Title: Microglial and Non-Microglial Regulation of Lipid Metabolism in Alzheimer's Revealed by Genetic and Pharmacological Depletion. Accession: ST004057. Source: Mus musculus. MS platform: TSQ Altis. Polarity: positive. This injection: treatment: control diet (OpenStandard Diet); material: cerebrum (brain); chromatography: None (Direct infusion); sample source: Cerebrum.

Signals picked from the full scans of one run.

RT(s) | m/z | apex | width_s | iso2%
361 | 999.0 | 2.1e5 | 14 | -
361 | 636.6 | 2.1e5 | 8 | -
362 | 885.3 | 3.1e5 | 4 | -
362 | 902.9 | 2.3e5 | 9 | -
362 | 882.4 | 2.0e5 | 21 | -
362 | 923.0 | 2.1e5 | 31 | -
362 | 910.9 | 2.1e5 | 42 | -
362 | 928.0 | 2.0e5 | 5 | -
362 | 956.3 | 1.9e5 | 18 | -
363 | 716.6 | 3.3e5 | 89 | -
363 | 686.6 | 2.5e5 | 38 | -
363 | 614.5 | 2.4e5 | 19 | -
363 | 662.3 | 2.3e5 | 3 | -
363 | 940.1 | 2.3e5 | 4 | -
363 | 895.7 | 2.2e5 | 49 | -
363 | 945.8 | 2.2e5 | 34 | -
363 | 665.3 | 2.0e5 | 61 | -
363 | 980.0 | 1.9e5 | 26 | -
364 | 870.5 | 2.8e5 | 4 | -
364 | 910.2 | 2.4e5 | 10 | -
364 | 644.6 | 2.2e5 | 47 | -
364 | 933.6 | 2.1e5 | 23 | -
364 | 972.2 | 1.9e5 | 20 | -
365 | 621.5 | 2.5e5 | 30 | -
365 | 867.0 | 2.2e5 | 14 | -
366 | 749.5 | 3.7e5 | 30 | -
366 | 911.4 | 2.7e5 | 6 | -
366 | 908.6 | 2.4e5 | 15 | -
366 | 924.6 | 2.3e5 | 16 | -
366 | 704.1 | 2.1e5 | 11 | -
366 | 996.1 | 2.0e5 | 19 | -
366 | 865.5 | 2.0e5 | 35 | -
366 | 974.9 | 2.0e5 | 6 | -
366 | 875.1 | 1.9e5 | 22 | -
366 | 657.6 | 3.0e5 | 34 | -
366 | 611.5 | 2.9e5 | 375 | -
366 | 857.9 | 2.8e5 | 7 | -
366 | 985.8 | 2.4e5 | 55 | -
366 | 845.0 | 2.3e5 | 6 | -
366 | 902.4 | 2.1e5 | 10 | -
366 | 875.8 | 2.0e5 | 14 | -
367 | 600.7 | 3.2e5 | 6 | -
367 | 637.5 | 2.9e5 | 40 | -
367 | 667.5 | 2.3e5 | 55 | -
367 | 863.5 | 2.2e5 | 16 | -
367 | 927.7 | 2.2e5 | 31 | -
367 | 980.6 | 2.0e5 | 48 | -
367 | 962.5 | 1.9e5 | 44 | -
367 | 883.4 | 1.9e5 | 20 | -
368 | 663.9 | 2.1e5 | 6 | -
369 | 941.3 | 2.6e5 | 14 | -
369 | 709.3 | 2.4e5 | 11 | -
369 | 863.0 | 2.1e5 | 8 | -
369 | 895.3 | 2.1e5 | 26 | -
369 | 920.2 | 1.9e5 | 6 | -
370 | 713.5 | 2.6e5 | 20 | -
370 | 870.4 | 2.0e5 | 4 | -
370 | 866.1 | 1.9e5 | 24 | -
370 | 688.0 | 2.2e5 | 4 | -
370 | 924.1 | 2.1e5 | 7 | -
370 | 984.0 | 1.9e5 | 32 | -
370 | 905.1 | 1.9e5 | 6 | -
371 | 828.0 | 2.6e5 | 11 | -
371 | 929.2 | 2.1e5 | 33 | -
371 | 967.7 | 2.0e5 | 24 | -
371 | 935.0 | 2.0e5 | 22 | -
372 | 707.2 | 2.9e5 | 7 | -
372 | 748.9 | 2.6e5 | 6 | -
372 | 930.7 | 2.4e5 | 30 | -
372 | 731.2 | 2.2e5 | 6 | -
372 | 943.5 | 2.2e5 | 14 | -
372 | 972.0 | 2.1e5 | 17 | -
373 | 710.2 | 3.3e5 | 6 | -
374 | 830.1 | 3.0e5 | 4 | -
374 | 970.0 | 2.4e5 | 44 | -
374 | 870.0 | 2.2e5 | 10 | -
374 | 671.7 | 2.0e5 | 10 | -
375 | 992.4 | 2.4e5 | 46 | -
375 | 867.4 | 2.2e5 | 11 | -
375 | 996.9 | 2.2e5 | 30 | -
375 | 890.1 | 2.1e5 | 11 | -
375 | 920.6 | 2.1e5 | 31 | -
375 | 637.0 | 2.0e5 | 11 | -
376 | 845.3 | 2.7e5 | 11 | -
376 | 865.7 | 2.5e5 | 9 | -
376 | 873.1 | 2.3e5 | 7 | -
376 | 967.9 | 2.1e5 | 13 | -
376 | 667.7 | 2.1e5 | 30 | -
376 | 651.0 | 2.0e5 | 14 | -
377 | 715.2 | 3.0e5 | 7 | -
377 | 622.6 | 2.1e5 | 14 | -
377 | 949.7 | 2.0e5 | 49 | -
377 | 913.1 | 1.9e5 | 14 | -
378 | 625.4 | 2.3e5 | 9 | -
378 | 985.4 | 2.1e5 | 18 | -
378 | 998.5 | 2.1e5 | 31 | -
378 | 886.0 | 2.9e5 | 10 | -
378 | 942.7 | 2.6e5 | 36 | -
378 | 969.6 | 2.5e5 | 13 | -
378 | 704.1 | 2.3e5 | 4 | -
378 | 932.3 | 2.1e5 | 5 | -
378 | 984.5 | 2.0e5 | 15 | -
378 | 923.6 | 1.9e5 | 10 | -
378 | 829.1 | 1.9e5 | 3 | -
379 | 719.9 | 2.4e5 | 14 | -
379 | 856.0 | 2.4e5 | 11 | -
379 | 903.7 | 2.4e5 | 30 | -
379 | 974.1 | 1.9e5 | 14 | -
380 | 685.6 | 2.7e5 | 22 | -
380 | 942.2 | 2.3e5 | 6 | -
380 | 962.8 | 2.0e5 | 18 | -
381 | 920.4 | 2.1e5 | 12 | -
381 | 853.9 | 2.0e5 | 10 | -
382 | 879.7 | 2.3e5 | 36 | -
382 | 997.5 | 2.1e5 | 18 | -
382 | 960.3 | 2.0e5 | 24 | -
382 | 916.4 | 2.3e5 | 5 | -
382 | 893.4 | 2.2e5 | 16 | -
382 | 931.2 | 2.0e5 | 14 | -
383 | 727.6 | 3.3e5 | 30 | -
383 | 872.6 | 2.5e5 | 52 | -
383 | 677.8 | 2.5e5 | 28 | -
383 | 939.4 | 2.0e5 | 9 | -
384 | 947.2 | 1.9e5 | 17 | -
384 | 906.0 | 1.9e5 | 34 | -
385 | 990.7 | 2.2e5 | 17 | -
385 | 879.0 | 2.2e5 | 7 | -
385 | 935.7 | 2.1e5 | 26 | -
385 | 909.8 | 2.1e5 | 15 | -
385 | 626.5 | 2.1e5 | 31 | -
385 | 982.7 | 2.0e5 | 17 | -
386 | 673.3 | 3.8e5 | 30 | -
386 | 938.5 | 2.4e5 | 11 | -
386 | 868.4 | 2.2e5 | 14 | -
386 | 655.4 | 2.1e5 | 33 | -
386 | 600.8 | 2.1e5 | 9 | -
386 | 965.9 | 2.0e5 | 6 | -
387 | 870.4 | 2.5e5 | 5 | -
387 | 859.3 | 2.4e5 | 10 | -
387 | 634.5 | 2.3e5 | 21 | -
387 | 917.3 | 2.2e5 | 4 | -
387 | 977.8 | 2.1e5 | 30 | -
387 | 880.3 | 2.0e5 | 5 | -
388 | 892.5 | 2.3e5 | 22 | -
388 | 873.4 | 2.3e5 | 13 | -
388 | 976.2 | 2.1e5 | 10 | -
388 | 637.7 | 2.1e5 | 14 | -
388 | 653.0 | 2.1e5 | 18 | -
389 | 877.8 | 2.3e5 | 10 | -
389 | 938.2 | 2.1e5 | 6 | -
389 | 889.3 | 2.1e5 | 22 | -
389 | 662.0 | 2.1e5 | 6 | -
389 | 984.1 | 1.9e5 | 7 | -
389 | 966.5 | 1.9e5 | 9 | -
389 | 612.0 | 1.9e5 | 19 | -
390 | 610.8 | 2.3e5 | 20 | -
390 | 894.6 | 2.3e5 | 46 | -
390 | 972.4 | 2.3e5 | 7 | -
390 | 858.3 | 2.1e5 | 5 | -
390 | 641.1 | 2.0e5 | 22 | -
390 | 866.4 | 2.0e5 | 11 | -
390 | 875.3 | 1.9e5 | 22 | -
390 | 912.9 | 2.6e5 | 11 | -
390 | 945.8 | 2.2e5 | 18 | -
391 | 844.6 | 3.3e5 | 31 | -
391 | 988.8 | 2.0e5 | 26 | -
392 | 715.3 | 2.8e5 | 3 | -
392 | 982.1 | 2.4e5 | 24 | -
392 | 888.7 | 2.3e5 | 36 | -
392 | 852.2 | 2.3e5 | 12 | -
392 | 937.6 | 2.2e5 | 18 | -
392 | 919.9 | 2.2e5 | 5 | -
392 | 936.1 | 2.1e5 | 15 | -
392 | 921.8 | 2.0e5 | 10 | -
392 | 701.2 | 1.9e5 | 10 | -
393 | 778.1 | 3.1e5 | 10 | -
393 | 686.4 | 2.2e5 | 16 | -
394 | 898.1 | 2.8e5 | 17 | -
394 | 878.7 | 2.5e5 | 24 | -
394 | 623.0 | 2.2e5 | 28 | -
394 | 649.0 | 2.1e5 | 10 | -
394 | 967.7 | 2.0e5 | 6 | -
394 | 907.9 | 1.9e5 | 5 | -
395 | 621.2 | 2.5e5 | 10 | -
395 | 953.7 | 2.5e5 | 22 | -
395 | 922.2 | 2.4e5 | 22 | -
395 | 891.6 | 2.2e5 | 33 | -
395 | 952.0 | 2.1e5 | 19 | -
396 | 749.7 | 3.2e5 | 9 | -
396 | 747.9 | 2.7e5 | 4 | -
396 | 905.1 | 2.4e5 | 17 | -
396 | 960.5 | 2.2e5 | 21 | -
396 | 986.7 | 2.1e5 | 9 | -
396 | 973.2 | 1.9e5 | 16 | -
397 | 674.9 | 3.1e5 | 10 | -
397 | 825.9 | 2.6e5 | 8 | -
397 | 703.2 | 2.4e5 | 8 | -
397 | 635.5 | 2.4e5 | 38 | -
397 | 690.0 | 2.4e5 | 21 | -
397 | 705.6 | 2.4e5 | 5 | -
397 | 942.4 | 2.0e5 | 13 | -
398 | 862.6 | 2.5e5 | 28 | -
398 | 641.6 | 2.3e5 | 26 | -
398 | 959.8 | 2.3e5 | 12 | -
398 | 908.5 | 2.2e5 | 43 | -
398 | 881.3 | 2.2e5 | 24 | -
398 | 968.1 | 2.1e5 | 26 | -
398 | 973.6 | 2.0e5 | 45 | -
398 | 824.3 | 3.3e5 | 6 | -
398 | 897.7 | 3.1e5 | 13 | -
398 | 676.8 | 2.4e5 | 5 | -
398 | 868.1 | 2.3e5 | 13 | -
398 | 929.9 | 2.2e5 | 21 | -
398 | 980.5 | 2.0e5 | 16 | -
398 | 879.3 | 2.0e5 | 10 | -
398 | 611.2 | 2.0e5 | 9 | -
398 | 634.1 | 2.0e5 | 6 | -
399 | 871.2 | 2.7e5 | 10 | -
399 | 910.6 | 2.3e5 | 19 | -
399 | 894.6 | 2.3e5 | 22 | -
399 | 995.4 | 2.0e5 | 18 | -
400 | 710.7 | 3.2e5 | 7 | -
400 | 830.9 | 2.8e5 | 10 | -
400 | 940.8 | 2.6e5 | 10 | -
400 | 959.1 | 2.4e5 | 14 | -
400 | 997.8 | 2.2e5 | 38 | -
400 | 995.8 | 2.2e5 | 31 | -
400 | 936.6 | 2.1e5 | 35 | -
400 | 926.0 | 2.1e5 | 6 | -
401 | 873.8 | 2.9e5 | 23 | -
401 | 983.7 | 2.3e5 | 18 | -
401 | 944.7 | 2.0e5 | 49 | -
401 | 883.2 | 2.0e5 | 9 | -
401 | 640.2 | 2.0e5 | 13 | -
401 | 625.2 | 1.9e5 | 22 | -
402 | 945.7 | 2.2e5 | 15 | -
402 | 705.4 | 2.2e5 | 14 | -
402 | 981.7 | 2.2e5 | 63 | -
402 | 948.7 | 2.1e5 | 62 | -
402 | 927.7 | 2.1e5 | 23 | -
402 | 913.3 | 3.5e5 | 10 | -
402 | 950.6 | 2.0e5 | 18 | -
402 | 970.9 | 1.9e5 | 14 | -
403 | 623.5 | 3.1e5 | 10 | -
403 | 856.0 | 2.4e5 | 4 | -
404 | 941.7 | 2.9e5 | 90 | -
404 | 886.0 | 2.8e5 | 27 | -
404 | 858.2 | 2.0e5 | 8 | -
404 | 641.8 | 2.0e5 | 6 | -
405 | 685.4 | 2.8e5 | 21 | -
405 | 912.0 | 2.5e5 | 42 | -
405 | 943.3 | 2.1e5 | 15 | -
406 | 676.8 | 2.0e5 | 6 | -
406 | 629.9 | 3.3e5 | 6 | -
406 | 674.9 | 3.2e5 | 13 | -
406 | 637.2 | 2.1e5 | 22 | -
406 | 932.2 | 1.9e5 | 8 | -
407 | 707.9 | 2.4e5 | 12 | -
407 | 975.8 | 2.4e5 | 29 | -
407 | 949.0 | 2.2e5 | 12 | -
408 | 730.1 | 2.7e5 | 9 | -
408 | 744.9 | 2.7e5 | 12 | -
409 | 954.4 | 2.2e5 | 10 | -
410 | 871.6 | 3.1e5 | 30 | -
410 | 860.9 | 2.9e5 | 6 | -
410 | 938.0 | 2.3e5 | 6 | -
410 | 897.1 | 2.1e5 | 6 | -
411 | 673.8 | 2.7e5 | 12 | -
411 | 643.1 | 2.0e5 | 24 | -
412 | 722.2 | 3.3e5 | 7 | -
412 | 867.7 | 2.3e5 | 49 | -
412 | 896.2 | 2.0e5 | 5 | -
413 | 710.2 | 2.6e5 | 6 | -
414 | 939.4 | 2.1e5 | 6 | -
414 | 634.9 | 2.0e5 | 6 | -
414 | 657.2 | 2.6e5 | 8 | -
414 | 902.2 | 2.3e5 | 6 | -
414 | 878.0 | 2.1e5 | 4 | -
415 | 610.7 | 2.4e5 | 5 | -
415 | 894.9 | 1.9e5 | 9 | -
